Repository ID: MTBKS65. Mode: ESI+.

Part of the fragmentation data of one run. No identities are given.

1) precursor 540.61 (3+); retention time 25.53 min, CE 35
394.42, 87; 469.98, 54; 471.99, 48; 481.33, 58; 493.76, 34; 494.57, 39; 503.91, 76; 508.23, 32; 523.14, 72; 736.35, 100.

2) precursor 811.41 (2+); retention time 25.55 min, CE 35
666.23, 16; 680.17, 41; 680.95, 17; 722.80, 13; 736.71, 100; 737.56, 24; 788.45, 20; 793.79, 10; 1164.46, 10; 1165.50, 18.

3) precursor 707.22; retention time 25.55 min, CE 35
207.08, 31; 321.04, 6; 339.15, 59; 351.17, 11; 369.04, 100.

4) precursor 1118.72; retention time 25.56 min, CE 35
540.96, 10; 607.39, 28; 649.49, 9; 691.41, 51; 751.35, 100; 894.19, 14; 1074.93, 40; 1089.47, 18.

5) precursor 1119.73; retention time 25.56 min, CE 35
628.29, 10; 699.10, 18; 749.47, 13; 751.37, 100; 752.09, 12; 793.57, 12; 823.33, 11; 989.79, 25; 991.38, 46; 1077.07, 22.

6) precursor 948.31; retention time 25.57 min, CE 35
561.29, 17; 592.46, 20; 624.80, 24; 678.89, 41; 722.37, 19; 739.57, 16; 749.10, 30; 884.14, 44; 910.66, 100; 930.44, 19.

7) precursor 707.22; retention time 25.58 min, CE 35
207.20, 27; 321.12, 8; 339.10, 56; 351.08, 12; 369.13, 100.

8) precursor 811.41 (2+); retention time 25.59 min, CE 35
666.19, 15; 680.17, 54; 681.04, 15; 723.14, 11; 736.28, 39; 736.98, 100; 788.25, 26; 793.66, 11; 1164.61, 13; 1165.58, 15.

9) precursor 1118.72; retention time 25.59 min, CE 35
735.83, 14; 751.27, 100; 765.42, 19; 834.80, 21; 893.06, 84; 909.23, 24; 913.51, 44; 1003.77, 29; 1083.51, 25; 1094.77, 17.

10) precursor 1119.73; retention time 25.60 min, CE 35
648.37, 16; 705.35, 14; 751.35, 100; 752.45, 34; 834.07, 19; 895.39, 11; 1007.05, 23; 1009.11, 10; 1101.50, 11; 1102.48, 8.

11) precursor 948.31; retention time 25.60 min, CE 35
722.29, 70; 739.57, 82; 799.03, 52; 823.60, 61; 830.42, 60; 848.68, 99; 853.99, 42; 923.74, 100; 929.55, 86; 930.53, 44.

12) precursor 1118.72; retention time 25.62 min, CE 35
353.09, 28; 597.48, 15; 627.28, 25; 657.16, 39; 751.27, 100; 793.54, 32; 904.07, 19; 1005.10, 28; 1074.97, 16; 1089.31, 24.

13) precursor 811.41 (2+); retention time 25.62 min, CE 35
666.09, 12; 679.84, 26; 680.48, 38; 722.73, 15; 736.59, 100; 737.43, 21; 788.17, 20; 1164.52, 15; 1165.59, 13; 1221.58, 8.

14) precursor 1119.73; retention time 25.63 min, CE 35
705.34, 11; 736.39, 23; 738.10, 34; 751.24, 92; 752.33, 100; 895.38, 34; 1006.74, 19; 1032.08, 26; 1082.78, 10; 1087.61, 15.

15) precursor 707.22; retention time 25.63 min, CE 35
207.19, 26; 321.01, 5; 339.02, 51; 351.18, 15; 369.07, 100; 688.68, 4.

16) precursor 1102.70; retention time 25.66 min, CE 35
485.22, 27; 486.23, 23; 647.29, 33; 648.32, 28; 665.28, 100; 666.36, 73; 892.34, 15; 1044.42, 19; 1083.70, 19; 1084.64, 34.

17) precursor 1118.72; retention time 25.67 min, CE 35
581.59, 12; 704.97, 12; 736.24, 12; 751.35, 100; 1070.89, 8; 1100.90, 10.

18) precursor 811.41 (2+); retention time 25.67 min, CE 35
666.56, 10; 679.79, 26; 680.47, 47; 723.11, 15; 736.32, 52; 737.01, 100; 788.19, 23; 789.08, 9; 1164.54, 16; 1165.56, 15.

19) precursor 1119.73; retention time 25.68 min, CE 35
632.70, 45; 751.28, 91; 782.41, 54; 894.83, 36; 1040.71, 38; 1052.92, 33; 1054.97, 100; 1064.62, 36; 1075.68, 31; 1091.83, 44.

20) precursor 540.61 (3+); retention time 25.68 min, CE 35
239.44, 23; 309.95, 17; 311.57, 26; 399.45, 18; 483.34, 16; 522.91, 48; 533.03, 18; 582.65, 58; 715.54, 19; 736.37, 100.

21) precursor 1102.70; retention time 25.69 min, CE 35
485.37, 15; 486.31, 29; 608.26, 10; 647.23, 21; 648.25, 27; 665.23, 73; 666.30, 100; 971.51, 10; 1044.43, 29; 1084.62, 41.

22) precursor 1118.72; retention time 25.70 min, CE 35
515.31, 18; 634.93, 26; 751.36, 100; 909.58, 23; 1010.63, 6; 1011.23, 19; 1100.53, 31.

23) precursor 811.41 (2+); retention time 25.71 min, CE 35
666.17, 12; 680.03, 52; 680.96, 11; 722.70, 16; 736.67, 100; 737.57, 27; 788.14, 25; 788.99, 9; 1164.53, 15; 1165.55, 16.

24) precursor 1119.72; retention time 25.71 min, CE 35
562.31, 19; 568.54, 4; 731.86, 4; 751.46, 100; 761.27, 13; 834.40, 14; 895.51, 10; 1095.43, 24.

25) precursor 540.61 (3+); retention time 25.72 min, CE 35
281.22, 20; 293.09, 31; 374.43, 19; 436.22, 21; 441.46, 61; 482.48, 45; 510.76, 33; 522.47, 35; 523.21, 24; 736.21, 100.

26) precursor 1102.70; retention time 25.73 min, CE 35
485.32, 18; 486.31, 15; 647.22, 20; 648.38, 30; 665.23, 100; 666.25, 78; 892.39, 14; 1044.55, 27; 1083.87, 18; 1084.69, 46.

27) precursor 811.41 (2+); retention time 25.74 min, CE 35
666.08, 11; 680.15, 50; 681.06, 12; 722.70, 10; 736.65, 100; 737.47, 27; 788.25, 12; 794.03, 8; 1164.54, 12; 1165.45, 13.

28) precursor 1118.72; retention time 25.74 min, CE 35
454.18, 8; 527.15, 8; 751.10, 100; 835.62, 14; 941.53, 19; 943.67, 12; 996.79, 23; 1100.45, 9.

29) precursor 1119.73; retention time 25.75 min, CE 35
612.78, 19; 751.70, 22; 793.90, 17; 851.54, 16; 906.30, 58; 933.24, 25; 957.34, 42; 1060.42, 39; 1072.98, 22; 1095.01, 100.

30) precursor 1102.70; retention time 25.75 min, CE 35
485.27, 22; 486.23, 24; 647.27, 37; 648.33, 26; 665.22, 86; 666.31, 100; 892.45, 15; 1044.48, 16; 1083.80, 16; 1084.59, 42.
